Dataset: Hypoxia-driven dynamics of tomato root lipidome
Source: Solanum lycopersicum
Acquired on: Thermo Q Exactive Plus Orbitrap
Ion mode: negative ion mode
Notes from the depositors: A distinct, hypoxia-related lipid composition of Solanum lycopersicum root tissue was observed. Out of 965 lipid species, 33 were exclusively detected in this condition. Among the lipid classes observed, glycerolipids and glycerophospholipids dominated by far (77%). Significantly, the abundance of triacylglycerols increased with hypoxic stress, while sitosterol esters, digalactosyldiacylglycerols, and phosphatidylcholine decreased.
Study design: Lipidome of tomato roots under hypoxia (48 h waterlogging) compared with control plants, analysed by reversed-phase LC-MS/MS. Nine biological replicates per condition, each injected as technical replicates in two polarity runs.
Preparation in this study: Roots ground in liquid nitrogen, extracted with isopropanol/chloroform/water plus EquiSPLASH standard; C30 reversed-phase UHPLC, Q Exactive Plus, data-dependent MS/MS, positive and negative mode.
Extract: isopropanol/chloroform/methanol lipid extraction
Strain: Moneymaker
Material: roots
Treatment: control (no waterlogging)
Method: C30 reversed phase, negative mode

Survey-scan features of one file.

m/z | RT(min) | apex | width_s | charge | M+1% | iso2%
115.9250 | 12.37 | 7.3e4 | 10 | - | - | -
112.9895 | 12.37 | 7.3e4 | 28 | - | - | -
159.9818 | 12.37 | 7.0e4 | 10 | - | - | -
293.8700 | 12.37 | 6.1e4 | 10 | - | - | -
307.9045 | 12.37 | 5.9e4 | 14 | - | - | -
750.5078 | 12.39 | 2.8e5 | 8 | 1 | 44 | 14
113.0231 | 12.39 | 2.3e5 | 21 | - | - | -
115.9596 | 12.39 | 1.8e5 | 21 | 1 | 13 | -
115.9236 | 12.39 | 1.7e5 | 55 | - | - | -
112.9883 | 12.39 | 1.7e5 | 31 | - | - | -
693.4749 | 12.39 | 1.6e5 | 11 | 1 | 42 | -
157.9000 | 12.39 | 1.3e5 | 16 | - | - | -
173.9254 | 12.39 | 1.1e5 | 62 | - | - | -
116.9681 | 12.39 | 9.8e4 | 35 | - | - | -
116.9307 | 12.39 | 8.8e4 | 33 | - | - | -
578.4191 | 12.39 | 8.0e4 | 14 | - | - | -
190.9205 | 12.39 | 7.5e4 | 32 | - | - | -
228.8535 | 12.39 | 6.3e4 | 14 | - | - | -
132.9276 | 12.39 | 6.2e4 | 15 | - | - | -
705.4716 | 12.42 | 2.0e5 | 13 | 1 | 32 | -
743.4871 | 12.42 | 1.7e5 | 13 | 1 | 47 | -
112.9804 | 12.42 | 1.6e5 | 20 | - | - | -
614.5005 | 12.42 | 1.0e5 | 14 | - | - | -
728.4805 | 12.42 | 9.9e4 | 18 | 1 | 49 | -
643.4401 | 12.42 | 7.3e4 | 10 | - | - | -
146.9224 | 12.45 | 3.0e5 | 57 | - | - | -
975.4918 | 12.59 | 9.0e4 | 17 | - | - | -
790.5515 | 12.60 | 2.1e5 | 15 | - | - | -
754.5036 | 12.60 | 9.2e4 | 13 | 1 | 45 | -
773.5183 | 12.60 | 6.8e4 | 14 | - | - | -
112.9978 | 12.60 | 6.1e4 | 6 | - | - | -
827.3320 | 12.63 | 6.1e4 | 6 | 1 | 55 | -
766.5457 | 12.64 | 1.1e5 | 4 | - | - | -
976.4916 | 12.65 | 6.5e4 | 15 | 1 | 37 | -
719.4877 | 12.68 | 3.2e5 | 14 | 1 | 43 | 12
889.5304 | 12.72 | 9.2e4 | 8 | 1 | 49 | -
742.5482 | 12.75 | 6.4e5 | 8 | 1 | 48 | 11
985.6110 | 12.75 | 6.2e5 | 11 | 1 | 53 | 18
791.5309 | 12.75 | 1.5e5 | 9 | 1 | 56 | -
765.5161 | 12.75 | 1.5e5 | 8 | 1 | 37 | -
935.5201 | 12.75 | 1.4e5 | 6 | 1 | 48 | -
947.5953 | 12.75 | 1.4e5 | 8 | 1 | 45 | -
856.5255 | 12.75 | 1.3e5 | 8 | 1 | 55 | -
772.5161 | 12.75 | 1.2e5 | 20 | - | - | -
910.4552 | 12.75 | 6.6e4 | 9 | 1 | 45 | -
578.4194 | 12.78 | 1.3e5 | 10 | 1 | 30 | -
106.6236 | 12.78 | 6.1e4 | 8 | - | - | -
145.9225 | 12.81 | 6.3e5 | 22 | - | - | -
115.9147 | 12.81 | 7.9e4 | 12 | - | - | -
113.0231 | 12.83 | 2.1e5 | 18 | - | - | -
741.4720 | 12.83 | 1.7e5 | 17 | 1 | 41 | -
158.9674 | 12.83 | 9.0e4 | 15 | - | - | -
859.5346 | 12.86 | 4.6e5 | 13 | 1 | 52 | 15
133.9224 | 12.86 | 4.5e5 | 16 | - | - | -
726.5510 | 12.86 | 2.8e5 | 11 | 1 | 43 | 10
715.4564 | 12.86 | 1.2e5 | 16 | 1 | 51 | -
159.0400 | 12.86 | 1.0e5 | 19 | - | - | -
115.9602 | 12.86 | 8.5e4 | 19 | - | - | -
657.4508 | 12.86 | 7.9e4 | 22 | 1 | 44 | -
115.9234 | 12.86 | 7.5e4 | 19 | - | - | -
814.5246 | 12.86 | 6.3e4 | 10 | - | - | -
767.5320 | 12.89 | 3.8e5 | 10 | 1 | 45 | 16
100.9246 | 12.89 | 3.1e5 | 18 | 1 | 9 | -
840.5461 | 12.89 | 2.5e5 | 11 | 1 | 39 | 14
814.5613 | 12.89 | 2.2e5 | 10 | 1 | 48 | 20
112.9460 | 12.89 | 1.2e5 | 19 | - | - | -
158.9105 | 12.89 | 8.3e4 | 14 | - | - | -
437.2058 | 12.89 | 7.8e4 | 10 | - | - | -
872.4833 | 12.89 | 7.7e4 | 8 | - | - | -
115.8799 | 12.89 | 7.5e4 | 10 | - | - | -
762.5302 | 12.89 | 7.4e4 | 10 | 1 | 45 | -
597.1894 | 12.89 | 6.8e4 | 11 | 1 | 41 | -
884.5422 | 12.89 | 6.2e4 | 10 | - | - | -
112.9801 | 12.91 | 1.5e5 | 21 | - | - | -
158.9813 | 12.91 | 1.2e5 | 30 | - | - | -
830.5696 | 12.91 | 9.6e4 | 19 | 1 | 30 | -
116.9238 | 12.91 | 6.5e4 | 11 | - | - | -
146.9225 | 12.94 | 3.3e5 | 43 | - | - | -
115.9151 | 12.94 | 9.5e4 | 40 | - | - | -
342.8552 | 12.94 | 8.4e4 | 15 | - | - | -
101.9400 | 12.94 | 7.6e4 | 18 | - | - | -
341.8574 | 12.94 | 6.7e4 | 15 | - | - | -
226.9782 | 12.94 | 6.4e4 | 13 | - | - | -
212.9104 | 12.97 | 6.1e5 | 14 | - | - | -
200.8583 | 12.97 | 4.9e5 | 10 | - | - | -
259.9008 | 12.97 | 2.3e5 | 8 | - | - | -
643.1789 | 12.97 | 1.7e5 | 13 | 1 | 48 | 15
201.8585 | 12.97 | 1.2e5 | 8 | - | - | -
336.8559 | 12.97 | 7.5e4 | 10 | - | - | -
157.9000 | 12.97 | 7.2e4 | 14 | - | - | -
429.3590 | 12.97 | 6.7e4 | 11 | - | - | -
213.9104 | 12.97 | 6.6e4 | 16 | - | - | -
333.8561 | 12.97 | 6.6e4 | 13 | - | - | -
199.8504 | 12.97 | 6.1e4 | 11 | - | - | -
274.8960 | 12.97 | 5.9e4 | 7 | - | - | -
313.0787 | 12.99 | 1.8e5 | 8 | - | - | -
239.0596 | 12.99 | 1.2e5 | 19 | - | - | -
165.0399 | 12.99 | 1.1e5 | 19 | - | - | -
256.9064 | 12.99 | 8.7e4 | 8 | - | - | -
115.9236 | 12.99 | 8.6e4 | 27 | - | - | -
